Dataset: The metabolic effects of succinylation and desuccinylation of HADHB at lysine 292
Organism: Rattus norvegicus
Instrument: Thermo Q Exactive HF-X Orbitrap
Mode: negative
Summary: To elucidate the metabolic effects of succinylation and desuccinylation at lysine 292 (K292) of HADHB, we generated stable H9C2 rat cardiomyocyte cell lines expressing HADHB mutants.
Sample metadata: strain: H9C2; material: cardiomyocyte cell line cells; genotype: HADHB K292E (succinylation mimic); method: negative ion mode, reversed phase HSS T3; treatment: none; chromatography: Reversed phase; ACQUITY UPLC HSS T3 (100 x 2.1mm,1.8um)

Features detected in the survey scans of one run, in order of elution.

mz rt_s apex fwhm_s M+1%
133.0129 260 6.1e5 14 -
132.0292 260 5.2e5 15 -
158.1258 260 5.0e5 14 -
382.5495 260 4.7e5 5 -
229.1437 260 6.5e5 11 -
91.0542 260 5.3e5 5 -
279.2319 260 4.8e5 13 -
151.0248 261 1.1e6 17 -
289.0087 261 1.0e6 32 -
247.0605 261 9.2e5 7 -
152.0705 261 9.2e5 8 -
563.2236 261 7.9e5 8 -
146.9648 261 6.7e5 13 -
261.0252 261 5.6e5 4 -
94.9893 261 4.8e5 5 -
140.9940 261 4.1e5 5 -
207.0220 262 1.2e6 4 -
127.0388 262 1.0e6 92 -
213.0553 262 6.7e5 11 -
110.0234 262 6.6e5 12 -
156.0660 262 5.2e5 14 -
83.0352 262 4.9e5 8 -
96.9553 262 4.8e5 5 -
229.1075 262 3.8e5 11 -
243.0095 263 5.0e6 21 -
233.1535 263 2.5e6 148 -
212.9789 263 1.1e6 5 -
446.1943 263 9.2e5 10 -
132.9906 263 8.5e5 23 -
250.1207 263 7.3e5 4 -
146.9819 263 7.0e5 13 -
88.9870 263 5.6e5 11 -
213.1856 263 5.4e5 14 -
127.0685 263 4.9e5 11 -
464.1521 263 4.9e5 3 -
130.0577 263 4.9e5 14 -
169.0494 263 4.3e5 11 -
133.0493 263 4.2e5 14 -
522.1585 263 1.5e6 5 -
186.1127 263 1.3e6 7 -
335.1100 263 1.0e6 4 -
260.0959 263 5.3e5 7 -
170.0445 263 4.3e5 4 -
151.0386 264 5.1e6 7 -
149.0597 264 1.0e6 16 -
286.1656 264 5.7e5 4 -
219.0657 264 5.0e5 9 -
146.0239 264 4.8e5 8 -
178.9720 265 3.3e6 56 -
258.1700 265 1.8e6 5 -
199.0968 265 1.3e6 38 -
165.0911 265 6.8e5 8 -
251.1110 265 5.9e5 3 -
110.8979 265 4.2e5 4 -
356.1266 266 4.5e6 8 20
326.1095 266 1.2e6 98 -
195.0651 266 1.2e6 5 -
343.2067 266 8.8e5 4 -
94.9797 266 7.2e5 18 -
265.1061 266 6.4e5 6 -
96.9758 266 5.5e5 8 -
449.1482 266 4.4e5 4 -
153.0545 266 3.9e5 10 -
166.0133 266 3.0e6 7 -
185.0812 266 2.1e6 18 -
587.2856 266 1.9e6 5 36
427.1659 266 1.2e6 4 -
139.1115 266 7.6e5 7 -
623.2587 266 7.0e5 3 -
294.1372 266 6.6e5 7 -
546.1925 266 6.0e5 6 -
282.2513 266 5.6e5 13 -
176.0915 266 5.2e5 7 -
187.0608 266 3.8e5 8 -
177.0549 267 4.1e6 7 12
113.0594 267 1.9e6 8 -
602.2021 267 1.2e6 4 -
179.0341 267 1.1e6 8 -
133.0647 267 1.0e6 8 -
240.1602 267 7.6e5 7 -
256.1552 267 7.4e5 5 -
104.0342 267 6.8e5 16 -
167.0704 267 6.3e5 14 -
239.0894 267 4.5e5 5 -
87.0109 267 3.7e5 15 -
264.1276 268 1.2e6 3 -
181.0859 268 8.3e5 11 -
239.1282 268 6.2e5 11 -
144.9905 268 6.2e5 15 -
197.8073 268 5.7e5 14 -
212.9268 268 4.0e5 9 -
299.0250 269 1.2e6 7 -
196.0247 269 6.6e5 6 -
348.1485 269 4.7e5 6 -
257.2386 269 4.4e5 7 -
146.0363 269 7.5e5 3 -
147.0289 269 6.9e5 17 -
224.0375 269 4.7e5 5 -
196.8940 269 4.5e5 13 -
207.1055 270 4.0e6 5 -
208.0061 270 2.2e6 4 -
99.0078 270 1.3e6 137 -
255.1231 270 1.0e6 5 -
102.0186 270 6.7e5 17 -
161.0595 270 6.6e5 3 -
126.0706 271 1.6e6 9 -
129.0909 271 9.9e5 20 -
87.0440 271 9.7e5 17 -
382.5489 271 6.0e5 4 -
180.9779 271 4.8e5 10 -
518.1082 272 1.2e6 4 -
208.9301 272 1.0e6 23 -
185.1540 272 9.7e5 15 -
102.0266 272 7.5e5 76 -
239.0771 273 3.0e6 282 -
216.9276 273 1.7e6 23 -
554.1301 273 1.6e6 4 -
75.0077 273 1.2e6 13 -
85.0284 273 1.2e6 11 -
115.0026 273 9.0e5 35 -
251.0919 273 8.8e5 7 -
150.4829 274 2.0e6 4 -
299.0520 274 1.9e6 4 -
322.9931 274 1.8e6 4 -
297.4432 274 1.6e6 8 -
130.0496 274 1.3e6 59 -
96.9630 274 1.2e6 5 -
211.0963 274 1.0e6 24 -
162.8922 274 9.9e5 9 -
98.9728 274 8.9e5 56 -
224.0279 275 5.3e6 4 -
225.0245 275 3.2e6 5 -
207.9594 275 2.2e6 5 -
149.5209 275 1.6e6 7 -
301.0585 275 1.3e6 4 -
89.0202 275 1.1e6 10 -
111.0075 275 1.1e6 18 -
277.0156 275 2.8e6 4 -
225.0073 275 2.5e6 6 -
279.0122 275 1.5e6 4 -
146.0448 275 1.4e6 26 -
269.9596 275 1.1e6 6 -
346.0539 275 9.6e5 26 -
129.0373 275 9.3e5 11 -
118.9682 276 1.5e6 54 -
514.1681 277 7.1e5 10 -
299.0259 278 2.8e6 5 -
160.8413 278 9.2e5 33 -
214.1441 278 8.7e5 4 -
319.0111 278 7.5e5 7 -
554.2157 278 3.6e6 5 29
398.1275 278 2.6e6 8 -
226.1436 278 1.0e6 4 -
283.4539 278 8.7e5 23 -
189.1126 279 1.8e6 15 -
269.1386 279 1.2e6 14 -
225.1486 279 9.6e5 5 -
158.0811 279 8.6e5 77 -
316.1583 279 8.0e5 4 -
181.1223 279 6.9e5 5 -
153.0910 279 5.3e5 30 -
88.9869 279 4.9e5 74 -
130.0579 279 4.6e5 46 -
168.1022 280 2.2e6 5 -
322.1654 280 1.1e6 10 -
223.0956 280 1.0e6 4 -
208.9834 280 8.8e5 8 -
153.0545 280 6.7e5 7 -
377.0910 281 7.3e5 8 -
245.1386 281 6.2e5 10 -
141.0547 281 5.9e5 74 -
280.9831 281 3.8e5 5 -
177.0550 281 4.7e6 7 -
158.0893 281 6.9e5 37 -
98.0237 281 6.1e5 75 -
213.1850 281 5.7e5 56 -
219.1056 282 2.5e6 5 -
302.1433 282 2.4e6 5 23
124.0062 282 4.9e5 43 -
132.0291 282 4.6e5 25 -
634.1740 282 4.4e5 4 -
137.0345 283 5.3e6 6 7
253.1068 283 4.1e6 7 17
289.1003 283 1.4e6 5 -
139.1115 283 1.2e6 10 -
127.0136 283 6.1e5 39 -
241.1074 283 6.0e5 25 -
229.0607 283 4.7e5 8 -
267.1227 283 4.5e5 11 -
96.9624 283 4.3e5 10 -
344.9775 283 3.8e5 8 -
168.0297 284 1.4e6 7 -
255.1227 284 9.1e5 5 -
133.0647 284 8.6e5 8 -
146.9650 284 7.2e5 31 -
97.0648 284 5.5e5 45 -
179.0703 284 4.9e5 13 -
360.1476 284 4.7e5 5 -
194.9877 284 3.8e5 23 -
116.9711 284 3.7e6 98 -
